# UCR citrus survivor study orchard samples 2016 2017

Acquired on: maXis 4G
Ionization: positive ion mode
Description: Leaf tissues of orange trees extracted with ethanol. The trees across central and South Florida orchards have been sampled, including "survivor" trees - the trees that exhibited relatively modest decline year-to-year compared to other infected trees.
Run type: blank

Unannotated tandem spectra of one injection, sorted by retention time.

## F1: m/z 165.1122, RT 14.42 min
83.062 15%, 96.918 4%, 98.916 4%, 122.983 5%, 123.081 6%, 123.103 4%, 124.039 6%, 124.082 21%, 125.083 27%, 125.104 4%, 141.066 4%, 147.086 17%, 148.087 5%, 149.069 16%, 150.063 5%, 163.198 8%, 165.111 100%

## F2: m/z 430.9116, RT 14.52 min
90.976 27%, 92.980 5%, 98.917 5%, 107.971 5%, 158.963 23%, 160.035 4%, 184.890 16%, 198.867 4%, 200.863 3%, 206.879 7%, 226.915 8%, 226.950 100%, 227.914 8%, 227.961 3%, 262.948 4%, 294.924 4%, 296.023 5%, 298.878 3%, 320.860 6%, 328.836 7%, 330.105 5%, 342.841 4%, 345.237 4%, 362.921 9%, 364.151 3%, 365.030 5%, 371.096 4%, 385.788 3%, 387.903 5%, 407.838 3%, 429.105 3%, 429.275 3%, 429.317 3%

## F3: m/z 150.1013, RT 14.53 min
80.947 47%, 96.080 10%, 108.077 10%, 109.076 10%, 124.090 10%, 134.071 7%, 150.100 100%

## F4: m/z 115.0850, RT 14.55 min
99.990 10%, 109.009 9%, 115.085 100%

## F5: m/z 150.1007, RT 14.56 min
80.048 4%, 80.947 33%, 108.055 5%, 110.059 4%, 133.054 5%, 133.071 10%, 134.068 5%, 134.087 8%, 135.084 4%, 150.101 100%

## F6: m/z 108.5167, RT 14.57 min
88.002 100%, 107.012 100%

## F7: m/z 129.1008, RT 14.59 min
88.076 6%, 129.100 100%

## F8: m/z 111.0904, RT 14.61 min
79.997 2%, 97.009 23%, 97.054 1%, 98.006 12%, 100.010 3%, 100.049 1%, 101.010 2%, 105.011 2%, 106.012 13%, 107.012 2%, 108.015 1%, 109.021 2%, 111.091 100%

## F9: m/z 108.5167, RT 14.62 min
92.048 59%, 97.001 94%, 106.012 100%

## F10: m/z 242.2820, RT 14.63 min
90.977 25%, 99.116 5%, 107.954 5%, 118.084 6%, 133.972 8%, 153.104 6%, 158.962 6%, 179.087 4%, 184.086 7%, 206.963 6%, 211.874 6%, 228.888 6%, 230.877 4%, 235.026 3%, 240.236 4%, 242.280 100%

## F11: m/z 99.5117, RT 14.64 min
74.937 5%, 79.002 3%, 88.004 31%, 89.005 3%, 92.914 2%, 92.926 2%, 97.009 100%, 98.006 13%

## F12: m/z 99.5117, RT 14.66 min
79.000 4%, 79.995 3%, 83.062 2%, 87.003 10%, 88.004 46%, 88.048 2%, 89.002 5%, 96.008 6%, 97.009 100%, 98.007 12%

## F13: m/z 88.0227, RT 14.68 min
74.941 32%, 86.007 100%, 88.021 49%

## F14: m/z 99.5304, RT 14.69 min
77.991 5%, 79.016 13%, 87.004 100%, 88.002 21%, 88.022 29%, 88.125 4%, 89.002 9%, 89.995 4%, 90.945 11%, 91.011 4%, 92.996 4%, 95.029 5%, 96.009 85%, 97.009 95%, 97.028 16%, 98.008 23%

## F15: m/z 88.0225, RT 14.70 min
87.004 100%, 87.503 4%

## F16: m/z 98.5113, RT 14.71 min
77.001 3%, 77.997 9%, 78.998 4%, 86.006 6%, 87.003 93%, 88.003 14%, 90.947 18%, 95.032 2%, 96.008 100%, 96.051 4%, 97.010 15%

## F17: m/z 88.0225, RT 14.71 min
78.000 80%, 82.996 37%, 86.006 100%

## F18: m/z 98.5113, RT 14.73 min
77.999 9%, 86.004 7%, 87.003 100%, 88.004 6%, 89.002 2%, 90.018 2%, 90.945 6%, 93.918 2%, 95.010 8%, 95.983 2%, 96.008 80%, 96.075 2%, 97.010 6%

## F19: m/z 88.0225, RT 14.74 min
77.997 28%, 82.995 6%, 86.005 100%

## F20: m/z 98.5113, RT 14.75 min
77.000 1%, 77.997 6%, 86.004 5%, 87.003 92%, 87.065 3%, 87.125 2%, 87.997 2%, 88.019 3%, 90.948 7%, 95.011 9%, 96.009 100%, 96.098 2%, 97.011 8%

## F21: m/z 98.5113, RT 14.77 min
77.997 13%, 78.998 2%, 86.006 4%, 87.004 100%, 88.004 4%, 88.025 2%, 88.119 2%, 95.030 2%, 96.009 83%, 97.009 3%

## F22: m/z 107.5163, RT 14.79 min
78.995 14%, 80.941 9%, 86.005 100%, 87.003 28%, 95.011 85%, 96.011 31%, 97.954 11%

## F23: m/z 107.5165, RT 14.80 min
85.944 11%, 86.006 69%, 87.004 37%, 95.012 100%, 97.008 11%, 98.015 30%

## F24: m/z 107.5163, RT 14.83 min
86.006 45%, 95.011 100%, 95.031 48%, 96.011 59%, 97.003 41%

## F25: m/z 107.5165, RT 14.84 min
78.996 74%, 85.930 41%, 86.007 100%, 87.006 41%, 90.898 20%, 90.932 27%, 90.950 22%, 94.998 50%, 95.009 62%, 95.031 83%, 95.116 40%, 97.017 31%, 98.016 48%, 99.010 36%, 102.131 19%, 104.014 40%

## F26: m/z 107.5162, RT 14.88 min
86.007 73%, 95.011 100%, 104.016 46%

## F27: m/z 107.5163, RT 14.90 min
77.001 52%, 86.007 70%, 88.952 17%, 90.904 16%, 95.011 100%, 97.009 23%

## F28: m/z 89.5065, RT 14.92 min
77.998 3%, 86.005 4%, 87.003 100%

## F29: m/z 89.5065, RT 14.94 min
77.002 2%, 77.997 6%, 86.006 7%, 87.004 100%, 87.092 1%

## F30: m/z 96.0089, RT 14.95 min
77.001 11%, 83.034 9%, 86.006 3%, 87.005 100%, 90.947 6%, 93.954 6%, 96.009 75%

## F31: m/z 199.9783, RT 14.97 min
74.931 6%, 90.945 8%, 106.991 48%, 107.948 9%, 114.970 100%, 115.970 17%, 116.973 18%, 117.980 12%, 125.006 27%, 126.957 15%, 127.861 9%, 128.951 65%, 129.951 8%, 130.957 9%, 133.951 9%, 135.945 73%, 142.957 6%, 146.960 58%, 149.963 13%, 153.957 26%, 155.974 6%, 156.964 24%, 157.066 6%, 157.966 11%, 157.998 20%, 158.963 89%, 159.943 8%, 159.963 8%, 171.996 11%, 174.980 15%, 176.011 16%, 176.969 70%, 177.976 15%, 178.967 8%, 192.987 5%, 194.990 19%

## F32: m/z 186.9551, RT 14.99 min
84.957 7%, 90.948 8%, 91.954 8%, 102.955 4%, 105.935 12%, 114.971 20%, 115.963 6%, 116.971 7%, 117.978 18%, 118.943 19%, 118.973 5%, 119.948 9%, 121.967 8%, 124.966 6%, 127.974 6%, 128.951 29%, 132.946 4%, 135.945 15%, 135.992 5%, 136.953 29%, 141.953 9%, 143.957 4%, 144.924 9%, 145.926 18%, 146.962 9%, 153.951 7%, 159.971 15%, 161.967 15%, 163.939 58%, 164.970 5%, 175.953 4%, 179.954 10%, 181.948 100%, 182.939 4%, 183.954 4%, 186.958 5%
